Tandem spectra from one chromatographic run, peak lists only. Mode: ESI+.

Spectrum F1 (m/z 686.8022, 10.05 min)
226.9479 7
243.9417 2
666.7738 10
667.1260 4
667.3608 3
667.4558 100
667.7217 2
667.7922 92
668.0160 3
668.1252 36
668.4595 15
668.8071 6
669.1273 2
686.8009 21

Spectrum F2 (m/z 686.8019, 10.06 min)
226.9528 9
666.7659 7
667.0997 6
667.4568 93
667.7934 100
668.1278 50
668.4596 25
668.7919 7
669.1274 2
677.4448 3
683.4533 3
684.9520 3
685.1511 2
686.7994 41

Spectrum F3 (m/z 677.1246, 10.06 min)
90.9780 6
132.9897 8
200.9511 8
226.9518 24
337.1071 40
338.0953 8
365.1353 100
366.1326 17
387.2328 7
406.9549 7
409.2692 10
673.9593 6
675.4458 9
677.1178 38

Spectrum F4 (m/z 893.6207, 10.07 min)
158.9620 15
163.0310 8
200.9516 9
216.9213 21
226.9525 46
362.9275 10
420.8795 8
421.8909 8
426.8137 8
758.0337 10
868.1873 8
872.6026 8
890.6313 8
893.6152 100

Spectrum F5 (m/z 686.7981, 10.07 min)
226.9562 4
666.7630 6
667.1019 9
667.4545 100
667.7897 95
668.1248 57
668.4561 21
668.7889 6
683.4706 3
683.9139 3
684.4091 3
684.4724 4
685.1456 4
686.8001 61

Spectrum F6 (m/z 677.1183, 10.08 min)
158.9602 13
200.9546 8
226.9485 31
265.9640 10
305.2107 11
313.2037 11
337.1032 83
365.1344 100
366.1346 29
367.1440 9
631.4059 14
673.7766 11
675.4562 29
677.1248 81

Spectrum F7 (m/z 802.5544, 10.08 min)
90.9769 13
158.9603 14
226.9525 100
362.9199 12
430.9146 27
498.9057 32
566.8790 17
567.8842 11
667.4500 14
783.5374 23
783.8712 16
784.1981 10
800.0422 11
800.5696 19

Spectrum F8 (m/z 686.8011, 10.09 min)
185.1178 3
216.9215 3
226.9515 5
316.2157 3
666.7619 4
667.0960 6
667.4570 85
667.7892 100
668.1237 56
668.4590 17
668.7947 4
683.4582 3
685.1551 3
686.8026 77

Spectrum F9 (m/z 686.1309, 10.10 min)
117.0907 5
226.9452 5
362.9186 3
503.3067 3
662.9909 3
667.1149 3
667.3730 3
667.4547 68
667.7889 67
668.1220 28
668.4619 12
683.4422 3
683.9078 3
686.1309 100

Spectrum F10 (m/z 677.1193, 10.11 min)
194.0271 7
215.1480 8
226.9486 16
247.8380 5
271.1510 7
337.1032 40
364.2416 5
365.1369 100
366.1382 9
404.9180 6
662.4626 5
673.4932 5
675.4484 16
677.1236 97

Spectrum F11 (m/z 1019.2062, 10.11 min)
158.9608 12
226.9514 30
337.0869 8
689.5059 7
988.6516 16
989.0704 7
989.1722 21
989.6767 48
990.1768 24
990.6906 12
994.6771 7
995.6913 9
1017.6868 87
1019.2054 100

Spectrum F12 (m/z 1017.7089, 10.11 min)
90.9759 11
226.9512 32
227.9555 8
270.9721 8
294.9357 9
362.9225 19
988.6696 14
989.1685 15
989.6889 34
990.1110 9
990.1881 40
990.6755 10
996.6707 9
1017.6994 100

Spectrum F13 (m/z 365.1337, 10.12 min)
90.9758 8
101.0829 1
152.1516 1
158.9385 1
158.9631 6
160.0361 1
162.9948 1
226.9519 12
230.9891 1
244.1008 1
363.2077 1
363.2369 2
363.2746 1
365.1362 100

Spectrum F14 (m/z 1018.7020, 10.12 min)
226.9524 20
243.9388 4
294.9285 4
336.9267 4
362.9241 5
430.9385 4
988.6799 8
989.1618 7
989.6843 19
990.1867 16
990.6771 8
990.7241 6
1015.7027 7
1018.7075 100

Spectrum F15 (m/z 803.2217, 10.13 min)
158.9582 14
226.9529 58
362.9308 15
430.9181 31
498.9112 21
783.8634 11
783.8993 13
784.2087 17
799.5344 14
799.6049 11
800.5203 16
800.8821 18
801.2273 13
803.2217 100

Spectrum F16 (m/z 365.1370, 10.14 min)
90.9778 13
103.0148 1
121.0650 1
158.9110 1
158.9643 8
162.9965 1
226.9509 14
227.9551 2
230.0629 1
243.0940 1
275.1515 1
341.1958 1
363.2536 3
365.1367 100

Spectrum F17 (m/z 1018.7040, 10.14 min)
158.9597 3
226.9526 20
362.9259 4
563.3743 3
737.5034 4
988.6660 7
989.1634 5
989.6848 10
990.1920 9
1015.2180 3
1015.7040 4
1016.2247 7
1016.7278 4
1018.7047 100

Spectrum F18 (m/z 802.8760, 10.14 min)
158.9610 30
226.9510 74
362.9248 25
430.9099 23
498.9030 13
566.8899 14
783.5549 9
787.2035 15
787.5300 9
799.5739 9
799.6486 8
800.8721 12
801.0466 10
802.8829 100

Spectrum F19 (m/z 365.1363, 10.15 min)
87.9761 1
90.9763 9
158.9634 8
161.0158 1
162.0154 1
163.9926 1
226.9524 15
227.9606 1
243.0762 1
243.0978 2
299.1625 1
307.1893 1
363.2405 1
365.1360 100

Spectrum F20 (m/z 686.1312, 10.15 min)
226.9496 7
267.1760 5
365.1394 3
409.2775 4
430.9241 3
447.2900 3
563.3763 3
621.4215 5
667.4518 13
667.7883 20
668.1227 6
679.4913 4
684.4753 6
686.1281 100

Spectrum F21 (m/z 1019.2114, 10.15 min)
158.9637 4
226.9510 6
989.1619 3
989.6992 7
990.1895 7
994.6882 3
995.1814 3
1015.2054 4
1015.7132 5
1016.2172 4
1016.7637 3
1017.2379 3
1017.6890 48
1019.2112 100

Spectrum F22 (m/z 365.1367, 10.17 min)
90.9762 9
158.9633 11
161.0189 1
196.1136 1
226.9522 9
227.9521 1
228.9513 1
229.0056 1
243.0979 1
305.1712 1
317.2255 1
363.2339 2
365.1360 100

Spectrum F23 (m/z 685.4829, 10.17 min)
101.0964 58
226.9499 100
286.8563 43
325.2267 39
380.2526 39
403.2385 39
447.9119 46
503.3113 46
563.3753 51
621.4235 40
667.4504 77
667.7949 67
679.4644 67
680.1340 48

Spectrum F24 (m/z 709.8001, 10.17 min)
200.9505 12
226.9539 18
365.1346 58
366.1470 10
686.1181 33
686.4579 32
686.8061 94
687.1349 100
687.4726 92
687.8053 33
688.1344 10
695.2328 7
706.4728 10
707.4797 8

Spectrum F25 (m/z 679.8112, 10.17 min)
158.9624 10
175.1303 8
226.9516 22
244.1603 9
337.1050 34
338.1108 9
365.1354 67
366.1369 20
467.3108 11
676.7910 73
677.1229 100
677.4532 72
677.7889 27
678.1212 16

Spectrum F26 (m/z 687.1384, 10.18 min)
87.0482 1
117.0914 1
226.9549 1
466.3002 1
505.3323 1
667.4613 2
667.7925 3
668.4597 1
671.1135 1
679.4619 1
685.1561 2
685.3707 1
685.4333 10
687.1385 100

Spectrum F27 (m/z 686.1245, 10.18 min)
87.0448 4
117.0887 4
158.9652 3
186.1243 3
226.9547 6
273.1696 3
306.2091 4
447.2955 3
505.3351 3
667.4577 7
667.7936 8
682.2538 4
684.4592 4
686.1254 100

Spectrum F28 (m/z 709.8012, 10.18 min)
226.9514 18
365.1354 42
686.1258 39
686.4706 14
686.5366 5
686.8025 87
687.1376 100
687.3795 6
687.4744 80
687.8104 29
688.1425 25
688.4802 6
705.7951 8
707.4984 11

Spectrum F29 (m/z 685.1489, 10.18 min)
117.0892 60
186.1236 87
226.9490 74
271.1537 69
467.8122 56
505.3387 84
561.3452 49
563.3802 65
621.4109 73
667.4545 100
667.7943 50
679.4572 88
679.8043 49
682.1052 46

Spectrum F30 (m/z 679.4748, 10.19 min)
117.0911 10
226.9482 11
247.8340 11
337.1089 31
365.1348 72
366.1371 14
389.2517 10
438.2883 9
467.3051 13
675.9579 10
676.7893 89
677.1218 100
677.4578 70
677.7911 15

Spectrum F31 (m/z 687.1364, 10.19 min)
81.0319 1
87.0457 1
117.0904 1
226.9515 1
267.1772 1
621.4166 1
667.4540 1
667.7810 1
668.1207 1
671.1262 1
684.8079 1
685.1379 1
685.4359 7
687.1381 100

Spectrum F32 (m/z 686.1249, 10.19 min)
99.0792 3
117.0904 3
255.1574 3
389.2538 4
409.2674 3
505.3347 6
563.3713 3
621.4321 3
667.4641 3
667.7947 4
668.1208 4
679.4705 6
684.4779 5
686.1270 100

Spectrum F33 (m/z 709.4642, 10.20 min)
90.9780 7
226.9518 6
365.1346 28
686.1262 23
686.4626 20
686.8021 100
687.1367 92
687.4701 65
687.8093 29
688.1460 10
705.8164 7
706.1442 16
706.4917 7
707.4872 5

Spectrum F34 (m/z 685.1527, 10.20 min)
81.0310 49
186.1239 90
226.9501 63
267.1765 61
306.2039 47
331.2178 41
363.9119 52
380.2421 38
389.2548 57
447.2932 76
505.3316 58
667.4589 45
671.1215 42
679.4698 100

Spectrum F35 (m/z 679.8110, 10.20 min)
117.0925 13
226.9502 31
337.1029 44
365.1338 88
366.1412 25
409.2742 14
438.2908 13
496.3264 16
676.7883 95
677.1207 100
677.4096 56
677.4547 64
677.7910 25
678.1185 13

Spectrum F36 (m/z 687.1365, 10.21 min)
99.0800 1
117.0904 1
226.9500 1
325.2167 1
371.2424 1
380.2437 1
667.7861 1
668.1208 1
679.4657 1
685.1489 1
685.4345 5
687.1370 100

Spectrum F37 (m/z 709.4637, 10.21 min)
226.9509 6
317.2111 6
365.1370 26
686.1197 17
686.4616 14
686.8064 100
687.0032 6
687.1358 98
687.4694 83
687.8022 43
688.1353 15
705.8022 11
706.1359 9
706.4411 7

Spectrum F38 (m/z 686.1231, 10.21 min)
226.9479 5
247.8258 4
286.8532 3
305.8762 5
389.2558 4
409.2638 4
409.7664 4
429.2838 4
447.2951 7
467.3059 5
621.4233 4
667.4536 5
679.4659 7
686.1220 100

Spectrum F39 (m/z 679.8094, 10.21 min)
226.9524 20
247.8263 17
337.1037 51
338.1029 19
365.1364 100
366.1401 26
438.7974 18
447.2913 27
467.3136 23
676.7899 84
677.1174 100
677.4062 88
677.4542 78
677.7839 18

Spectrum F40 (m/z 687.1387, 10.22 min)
226.9520 1
325.2192 1
344.9001 1
438.2881 1
467.3144 1
679.4785 1
684.4685 1
685.1551 1
685.4387 13
687.1390 100

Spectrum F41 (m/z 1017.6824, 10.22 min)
87.0437 4
226.9515 12
362.9331 2
679.4942 2
795.5457 3
988.6755 3
989.1857 3
994.6802 9
995.1880 12
995.6814 3
996.1774 2
1015.1980 6
1015.7063 9
1017.6860 100

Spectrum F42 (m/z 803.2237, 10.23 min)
90.9772 9
137.1129 5
158.9657 11
226.9520 57
362.9266 10
430.9189 14
498.9092 12
566.8895 7
687.1453 5
783.1900 5
783.8799 12
800.5443 5
801.5587 7
803.2192 100

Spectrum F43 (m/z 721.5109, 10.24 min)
158.9644 3
226.9496 6
242.9152 2
495.2719 2
663.4614 6
664.4705 2
685.4376 100
686.4412 11
719.4985 2
721.5110 13

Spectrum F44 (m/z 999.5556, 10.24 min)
226.9524 4
337.1049 100
338.1100 20
685.4387 22
686.4415 8
687.4443 2

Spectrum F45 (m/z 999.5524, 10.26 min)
337.1049 100
338.1082 20
339.1162 3
685.4368 20
686.4402 7

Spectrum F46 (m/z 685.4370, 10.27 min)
679.4717 1
685.4370 100

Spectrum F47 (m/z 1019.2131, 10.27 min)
226.9523 2
355.2834 1
679.4543 1
795.5444 1
994.6707 1
995.1746 2
1015.7051 1
1016.2314 2
1016.6674 1
1016.7238 2
1017.2458 1
1017.4272 1
1017.6855 18
1019.2102 100

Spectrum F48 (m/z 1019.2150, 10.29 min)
158.9618 1
226.9512 1
355.2855 2
737.5086 1
994.6886 1
995.1743 2
1015.2068 1
1016.2266 3
1016.7391 2
1017.2159 1
1017.2523 1
1017.4890 1
1017.6849 15
1019.2117 100

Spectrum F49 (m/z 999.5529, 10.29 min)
226.9500 2
337.1051 100
338.1092 21
339.1100 3
685.4377 21
686.4413 7

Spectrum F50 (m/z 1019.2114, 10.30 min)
226.9507 1
355.2809 1
679.4622 1
795.5322 1
911.6226 1
995.1793 1
1015.7032 1
1015.7728 1
1016.2222 2
1016.7297 4
1017.2257 1
1017.5418 1
1017.6859 14
1019.2114 100

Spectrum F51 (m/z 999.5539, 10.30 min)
226.9512 3
337.1048 100
338.1086 19
339.1078 3
685.4377 17
686.4392 6
999.5576 2

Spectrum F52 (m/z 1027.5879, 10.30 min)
158.9642 3
226.9499 10
362.2436 5
362.9247 4
365.1353 100
366.1403 17
367.1399 3
685.4320 11
686.4355 5
1025.6688 8

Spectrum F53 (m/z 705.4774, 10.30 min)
158.9644 10
226.9503 40
294.9403 6
362.9284 14
365.1407 11
430.9135 30
431.9177 6
686.1224 7
686.4589 12
686.8035 86
687.1392 100
687.4717 67
687.7987 9
705.4769 24

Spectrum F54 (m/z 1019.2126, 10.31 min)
226.9507 2
355.2438 1
795.5405 1
988.6742 1
989.1610 1
995.1721 1
995.6827 1
1015.1947 1
1015.7117 1
1016.2271 3
1016.7333 2
1017.2365 2
1017.6869 10
1019.2115 100

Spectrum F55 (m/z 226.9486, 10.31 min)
90.9767 100
158.9645 25
209.1677 2
226.9469 3

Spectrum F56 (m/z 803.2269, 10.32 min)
136.1143 7
140.1449 6
158.9616 7
226.9521 34
294.9348 3
362.9218 5
430.9140 7
498.9072 6
499.8945 4
687.1443 5
687.4693 3
759.5234 4
801.5605 6
803.2270 100

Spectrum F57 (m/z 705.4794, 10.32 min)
158.9644 11
226.9514 43
362.9279 10
365.1322 10
430.9144 23
498.8983 7
566.8924 5
686.1381 5
686.8040 89
687.1407 100
687.4715 53
687.8074 19
688.1423 4
705.4752 33

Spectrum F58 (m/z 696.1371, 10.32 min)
81.0302 15
90.9756 19
158.9639 23
226.9521 47
287.1580 13
362.9354 17
558.8586 14
647.5479 13
692.4689 27
692.8047 25
693.4755 14
693.5541 19
694.4663 17
696.1350 100

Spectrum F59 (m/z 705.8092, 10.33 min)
158.9639 6
226.9515 33
362.9235 9
365.1358 10
366.1478 4
430.9134 34
498.9048 10
566.8973 4
686.8029 100
687.1367 86
687.4713 54
687.8052 31
688.1356 5
705.8112 33

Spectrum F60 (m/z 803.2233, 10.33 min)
90.9760 3
99.0825 3
136.1155 3
158.9649 11
226.9504 25
362.9230 6
394.9387 3
430.9049 7
498.8979 3
800.4227 4
800.5521 3
801.0381 3
801.5741 4
803.2216 100

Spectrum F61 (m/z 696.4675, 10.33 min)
81.0285 10
158.9601 10
177.0448 10
218.9170 10
226.9492 38
337.1117 10
362.9191 23
671.4424 10
693.4356 12
693.4844 17
693.5646 40
694.4821 17
694.5547 17
696.4656 100

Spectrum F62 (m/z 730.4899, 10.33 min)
226.9508 12
685.4362 38
686.3440 8
686.4399 100
686.7971 14
687.1379 27
687.4473 29
687.8004 9
705.7922 11
706.1483 13
727.4680 15
727.9709 21
728.4834 10
730.4938 20

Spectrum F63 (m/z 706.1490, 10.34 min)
158.9644 10
226.9512 30
362.9261 11
365.1349 13
430.9138 22
498.8979 8
686.1238 4
686.8057 100
687.1408 94
687.4692 60
687.8066 26
688.1440 6
704.5056 5
706.1473 55

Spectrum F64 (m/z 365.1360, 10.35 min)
90.9764 16
91.9819 1
122.9786 1
158.9638 15
162.9953 2
185.0151 1
207.0903 1
226.9496 22
227.9619 1
243.0992 3
295.1514 1
297.1038 1
305.2095 1
365.1371 100

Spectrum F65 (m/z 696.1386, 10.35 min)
81.0271 15
90.9751 13
158.9637 21
226.9504 39
233.1764 14
362.9248 18
681.2134 12
689.4721 14
692.4721 20
693.5600 88
694.4677 13
694.5342 15
694.5898 21
696.1396 100

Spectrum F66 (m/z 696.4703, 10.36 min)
87.0422 7
99.0813 5
117.0930 9
218.9161 6
226.9495 19
420.8907 8
430.9121 8
445.2904 6
693.4877 10
693.5685 38
694.4790 5
694.5729 26
694.8106 8
696.4669 100

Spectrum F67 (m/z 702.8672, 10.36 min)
158.9650 36
226.9109 7
226.9516 100
227.9564 10
362.9283 14
365.1394 28
430.9109 77
498.9028 20
566.8890 15
621.4283 7
698.9514 13
699.4750 12
699.9850 14
700.8014 8

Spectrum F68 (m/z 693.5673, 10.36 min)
90.9765 21
101.0737 18
158.9612 20
162.9975 24
216.9256 18
226.9515 55
325.2221 15
337.1036 21
420.8747 34
494.8233 14
690.4491 26
691.4653 99
691.7978 22
693.5658 100

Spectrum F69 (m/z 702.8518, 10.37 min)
90.9776 15
158.9638 37
226.9512 100
233.1763 11
362.9238 28
365.1267 15
430.9137 75
498.9000 11
545.3684 8
563.3834 8
566.9006 10
655.3047 8
698.9655 12
699.4501 26

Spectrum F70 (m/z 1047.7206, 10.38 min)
162.9990 6
226.9520 29
243.9545 6
383.2752 6
430.9126 9
431.9212 7
1017.6970 8
1018.7152 23
1019.2134 45
1019.7672 6
1020.2213 9
1024.2023 6
1045.7311 7
1047.7217 100

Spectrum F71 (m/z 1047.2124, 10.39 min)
226.9520 47
362.9330 6
430.9127 10
566.8847 6
1018.1911 6
1018.7169 11
1019.2073 16
1019.7200 8
1023.7087 4
1024.2068 8
1024.7467 4
1044.2535 4
1045.2462 8
1047.2118 100

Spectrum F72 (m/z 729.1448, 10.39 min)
226.9527 7
685.4356 100
686.4417 57
686.8029 9
687.1396 5
687.4441 20
705.4771 11
705.8108 14
706.1479 15
706.4860 15
706.8167 7
707.1633 5
725.4835 5
727.4799 24

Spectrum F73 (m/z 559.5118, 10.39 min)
90.9723 5
158.9653 2
188.9545 2
216.9212 8
226.9534 17
231.0301 2
242.2873 4
271.2176 2
284.9066 3
325.0701 2
352.8960 6
420.8932 3
515.3175 6
559.5170 100

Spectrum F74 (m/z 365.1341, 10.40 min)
90.9765 15
107.0570 1
129.9907 1
158.9636 18
161.0209 1
226.9517 12
227.9538 2
243.1005 2
245.7686 1
296.9510 1
299.1545 1
329.1609 1
363.2440 2
365.1358 100

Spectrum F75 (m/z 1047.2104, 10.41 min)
158.9616 9
226.9511 41
362.9226 12
430.9075 15
498.9055 5
702.8511 5
966.1588 6
1018.7143 13
1019.2051 12
1019.7198 7
1023.7223 6
1024.2144 7
1044.7291 5
1047.2115 100

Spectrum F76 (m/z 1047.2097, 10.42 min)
158.9639 5
226.9517 21
336.9255 3
352.9015 4
362.9255 9
430.9123 5
771.8546 3
1018.7067 6
1019.2017 5
1024.2150 3
1044.2346 4
1044.7108 5
1045.2452 6
1047.2112 100

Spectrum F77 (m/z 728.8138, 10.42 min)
158.9626 5
226.9506 13
685.3620 5
685.4385 100
686.4403 50
687.4423 14
705.4726 20
705.8105 30
706.1473 33
706.4848 41
706.8138 21
707.1580 10
725.1498 7
725.4941 6

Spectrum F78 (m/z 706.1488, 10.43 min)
90.9767 2
158.9608 2
226.9493 14
294.9353 1
362.9263 3
365.1378 3
430.9136 7
498.9084 3
686.8049 6
687.1381 5
687.4704 4
704.4787 2
704.5115 2
706.1476 100

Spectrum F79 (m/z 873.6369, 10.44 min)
158.9616 4
212.1627 2
216.9229 2
226.9500 21
294.9362 3
337.1035 7
338.1091 2
362.9200 8
430.9075 4
559.5162 100
560.5186 34
561.5220 5
566.8856 3
849.5632 2

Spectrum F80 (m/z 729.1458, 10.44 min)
226.9534 10
685.4342 100
686.4365 37
687.1440 9
687.4470 20
705.4673 21
705.8062 36
706.1506 71
706.4872 74
706.8188 45
707.1503 12
707.4810 7
725.8252 7
727.4722 38

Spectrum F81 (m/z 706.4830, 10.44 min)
87.0452 2
158.9617 1
226.9494 6
362.9249 3
365.1380 3
430.9145 3
686.8022 5
687.1384 5
687.4680 3
704.1494 2
704.4913 3
704.8285 1
704.9764 2
706.4848 100

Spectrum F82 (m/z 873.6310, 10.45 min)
158.9634 4
226.9526 22
337.1048 7
362.9274 4
430.9138 4
498.9055 2
559.4438 4
559.5167 100
560.5185 36
561.5217 9
566.9031 4
870.6281 2

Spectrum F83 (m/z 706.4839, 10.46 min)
87.0427 1
226.9514 3
365.1311 2
430.9126 3
686.7999 2
687.1343 2
687.4749 3
687.8125 1
704.1494 1
704.4695 1
704.5098 1
704.8358 2
704.9659 2
706.4825 100

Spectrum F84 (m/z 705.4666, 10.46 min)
158.9616 6
226.9503 28
286.8511 3
362.9247 6
363.9202 4
365.1367 7
430.9112 13
447.2845 3
498.9018 4
621.4180 3
686.8000 6
687.1326 4
702.4814 3
705.4697 100

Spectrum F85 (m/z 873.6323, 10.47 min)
226.9502 13
337.1034 5
362.9238 4
430.9113 3
498.9027 4
559.3661 3
559.4485 3
559.5157 100
560.5203 31
561.5217 7
566.8801 3
737.5516 4

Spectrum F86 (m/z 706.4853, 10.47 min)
87.0443 1
158.9651 1
226.9510 3
305.8739 1
362.9243 1
365.1360 2
430.9113 2
686.8009 2
687.1393 1
704.1575 1
704.4777 3
704.8264 1
704.9196 1
706.4843 100

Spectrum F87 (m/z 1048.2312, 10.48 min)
226.9531 5
995.1697 1
1019.2076 3
1023.7039 2
1024.2151 3
1024.7047 2
1044.2517 2
1045.1901 1
1045.2450 4
1045.7461 3
1045.9523 2
1046.2335 3
1046.7065 42
1048.2316 100

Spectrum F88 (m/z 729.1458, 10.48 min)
226.9508 14
685.4357 94
686.4418 33
687.4349 7
705.4782 22
705.8100 32
706.1519 100
706.4865 91
706.8199 70
707.1507 23
707.5056 10
725.4885 6
725.8414 6
727.4716 28

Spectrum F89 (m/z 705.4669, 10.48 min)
90.9755 5
99.0809 4
158.9615 9
226.9521 33
362.9291 7
365.1357 11
430.9103 14
467.3085 5
498.8970 6
563.3693 4
566.8898 4
686.8077 9
703.8206 4
705.4733 100

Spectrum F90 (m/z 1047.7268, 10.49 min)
226.9523 3
362.9266 2
363.9383 1
503.3194 1
738.5002 1
795.5479 1
1018.7076 1
1023.7012 2
1024.2003 3
1024.7009 2
1044.7126 2
1045.2590 4
1045.7596 2
1047.7266 100

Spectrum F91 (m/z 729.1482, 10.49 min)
226.9505 9
685.4352 62
686.4395 32
705.4698 27
705.8055 26
706.0472 4
706.1514 88
706.4857 100
706.8234 48
707.1517 37
707.4835 9
725.4839 9
725.8188 8
727.4710 26

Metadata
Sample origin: Homo sapiens
MS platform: maXis
Run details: material: feces
Study: Danone fermentation study
MassIVE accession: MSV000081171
